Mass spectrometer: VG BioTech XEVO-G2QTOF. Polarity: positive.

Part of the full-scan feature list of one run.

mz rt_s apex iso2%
97.969 12 4.1e1 -
111.081 64 1.2e2 -
142.120 66 7.7e2 -
143.127 66 6.9e1 -
111.079 68 1.4e2 -
142.119 70 3.4e2 -
128.106 77 1.6e2 -
82.031 82 8.7e1 -
84.043 86 1.2e2 -
111.084 91 6.8e1 -
93.072 102 4.4e1 -
111.080 102 2.8e2 -
112.084 103 9.1e1 -
111.078 104 2.8e2 -
142.122 105 2.6e3 -
111.083 105 2.1e2 -
91.054 108 5.5e2 -
103.054 108 5.4e2 -
121.064 109 4.9e3 -
93.069 109 5.5e2 -
77.039 109 3.2e2 -
95.048 123 2.7e2 -
151.075 123 4.2e3 -
119.049 123 1.3e3 -
91.053 123 1.2e3 -
136.053 124 2.1e2 -
95.052 125 8.9e1 -
163.038 133 2.8e2 -
135.043 135 1.1e2 -
79.053 140 6.3e1 -
165.056 140 7.3e2 -
197.080 140 7.0e2 -
137.059 140 6.7e2 -
91.052 140 1.7e2 -
133.027 140 1.3e2 -
109.057 140 7.0e1 -
109.065 141 2.0e2 -
198.086 142 7.9e1 -
145.060 148 3.7e2 -
661.169 149 2.1e2 -
662.164 149 9.4e1 -
160.038 153 8.3e2 -
206.043 153 3.3e2 -
188.035 153 3.2e2 -
117.033 161 4.5e2 -
107.050 161 1.0e2 -
163.039 163 1.7e3 -
145.029 163 8.9e2 -
89.039 163 2.9e2 -
118.038 163 9.2e1 -
135.045 163 4.0e2 -
145.025 163 2.5e2 -
105.069 170 1.5e3 -
120.056 171 4.0e2 -
79.055 171 2.4e2 -
92.061 171 2.8e1 -
611.168 178 7.6e1 -
596.165 182 8.3e1 -
287.054 183 2.8e3 -
449.107 183 2.5e3 -
611.157 183 6.6e2 -
147.062 183 6.9e1 -
757.220 183 1.4e3 8
287.054 189 4.6e3 -
449.107 189 4.0e3 -
757.220 189 2.7e3 -
596.166 190 9.3e1 -
146.030 194 9.1e1 -
588.248 202 1.3e2 -
606.275 203 1.7e3 12
624.286 203 8.6e2 -
422.200 203 2.9e2 -
171.082 203 2.5e2 -
139.075 203 2.4e2 -
185.078 203 1.5e2 -
405.184 203 5.1e1 -
588.270 203 2.1e2 -
167.072 203 8.1e1 -
265.158 204 3.8e2 -
404.196 205 2.4e2 -
315.142 205 5.7e1 -
151.074 206 3.1e1 -
149.095 209 3.0e2 -
135.116 209 5.3e1 -
235.180 213 1.0e3 -
86.096 213 7.6e2 -
137.060 229 1.3e2 -
71.051 234 8.1e1 -
303.049 234 1.7e4 -
465.103 234 2.1e3 7
129.054 234 4.6e2 -
611.162 235 2.9e3 -
85.027 235 2.8e2 -
613.192 235 1.0e2 -
147.061 236 1.7e2 -
145.053 237 6.9e1 -
287.055 251 1.2e4 -
449.108 251 1.9e3 -
596.169 251 5.6e2 -
85.029 251 3.9e2 -
